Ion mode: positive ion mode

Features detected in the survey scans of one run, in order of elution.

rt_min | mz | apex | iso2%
4.63 | 158.000 | 1.3e1 | -
4.63 | 130.010 | 6.5e0 | -
4.63 | 209.083 | 4.1e0 | -
4.64 | 233.083 | 2.3e1 | -
4.64 | 112.021 | 1.8e1 | -
4.65 | 186.963 | 3.2e1 | -
4.65 | 359.129 | 1.6e1 | -
4.65 | 100.511 | 1.2e1 | -
4.66 | 596.158 | 2.1e1 | -
4.66 | 543.177 | 1.8e1 | -
4.67 | 375.004 | 2.5e1 | -
4.68 | 280.059 | 1.5e1 | -
4.68 | 610.191 | 1.4e1 | -
4.69 | 287.135 | 9.6e0 | -
4.70 | 110.018 | 1.5e1 | -
4.70 | 316.052 | 1.2e1 | -
4.71 | 177.052 | 4.1e0 | -
4.72 | 186.959 | 3.5e1 | -
4.72 | 137.989 | 3.0e0 | -
4.73 | 102.013 | 5.1e0 | -
4.75 | 100.509 | 1.7e1 | -
4.75 | 597.152 | 7.1e0 | -
4.77 | 625.176 | 2.2e1 | -
4.77 | 156.972 | 1.4e1 | -
4.77 | 110.016 | 1.2e1 | -
4.78 | 169.980 | 1.9e1 | -
4.78 | 111.984 | 1.7e1 | -
4.78 | 698.746 | 7.1e0 | -
4.79 | 102.095 | 8.1e0 | -
4.79 | 235.179 | 4.1e0 | -
4.80 | 182.983 | 1.5e1 | -
4.81 | 141.958 | 3.8e1 | -
4.81 | 110.024 | 1.3e1 | -
4.82 | 117.933 | 1.0e1 | -
4.84 | 678.079 | 3.1e1 | -
4.84 | 428.072 | 2.8e1 | -
4.85 | 833.220 | 2.3e1 | -
4.85 | 796.129 | 1.3e1 | -
4.85 | 814.189 | 2.1e1 | -
4.85 | 815.200 | 1.9e1 | -
4.86 | 1565.347 | 3.0e1 | -
4.86 | 1625.366 | 2.4e1 | -
4.86 | 870.132 | 1.4e1 | -
4.87 | 799.177 | 2.8e1 | -
4.87 | 1264.340 | 2.4e1 | -
4.87 | 778.575 | 1.6e1 | -
4.87 | 777.607 | 1.4e1 | -
4.88 | 649.082 | 3.7e1 | -
4.88 | 797.661 | 3.4e1 | -
4.88 | 827.152 | 3.3e1 | -
4.88 | 1596.342 | 2.5e1 | -
4.88 | 785.205 | 2.0e1 | -
4.89 | 159.969 | 1.1e1 | -
4.91 | 141.000 | 7.1e0 | -
4.92 | 851.266 | 1.5e1 | -
4.93 | 595.164 | 3.5e1 | -
4.93 | 463.123 | 2.0e1 | -
4.93 | 169.978 | 1.6e1 | -
4.93 | 787.209 | 1.0e1 | -
4.93 | 706.299 | 7.1e0 | -
4.93 | 100.014 | 4.1e0 | -
4.94 | 677.202 | 2.6e1 | -
4.95 | 596.294 | 7.1e0 | -
4.96 | 112.017 | 2.1e1 | -
4.96 | 158.001 | 1.6e1 | -
4.97 | 567.164 | 2.8e1 | -
4.98 | 102.087 | 5.1e0 | -
5.00 | 624.277 | 1.5e1 | -
5.00 | 100.510 | 1.0e1 | -
5.01 | 594.274 | 3.2e1 | -
5.01 | 102.098 | 8.1e0 | -
5.02 | 189.095 | 1.5e1 | -
5.02 | 140.954 | 5.1e0 | -
5.03 | 145.930 | 1.2e1 | -
5.03 | 117.941 | 6.5e0 | -
5.05 | 569.814 | 2.1e1 | -
5.06 | 115.966 | 1.4e1 | -
5.06 | 589.175 | 1.2e1 | -
5.06 | 803.212 | 8.1e0 | -
5.06 | 143.042 | 4.1e0 | -
5.07 | 655.202 | 3.1e1 | -
5.07 | 158.009 | 1.5e1 | -
5.08 | 510.135 | 2.0e1 | -
5.09 | 111.987 | 1.6e1 | -
5.11 | 169.980 | 1.4e1 | -
5.11 | 100.010 | 6.1e0 | -
5.13 | 788.216 | 1.7e1 | -
5.13 | 117.941 | 1.1e1 | -
5.13 | 102.091 | 9.1e0 | -
5.13 | 838.742 | 8.1e0 | -
5.14 | 115.972 | 8.8e0 | -
5.17 | 639.191 | 3.5e1 | -
5.17 | 100.510 | 1.4e1 | -
5.17 | 156.963 | 8.1e0 | -
5.17 | 117.965 | 7.1e0 | -
5.18 | 594.275 | 2.3e1 | -
5.18 | 655.178 | 1.8e1 | -
5.18 | 798.123 | 7.1e0 | -
5.18 | 171.152 | 3.0e0 | -
5.19 | 112.018 | 2.3e1 | -
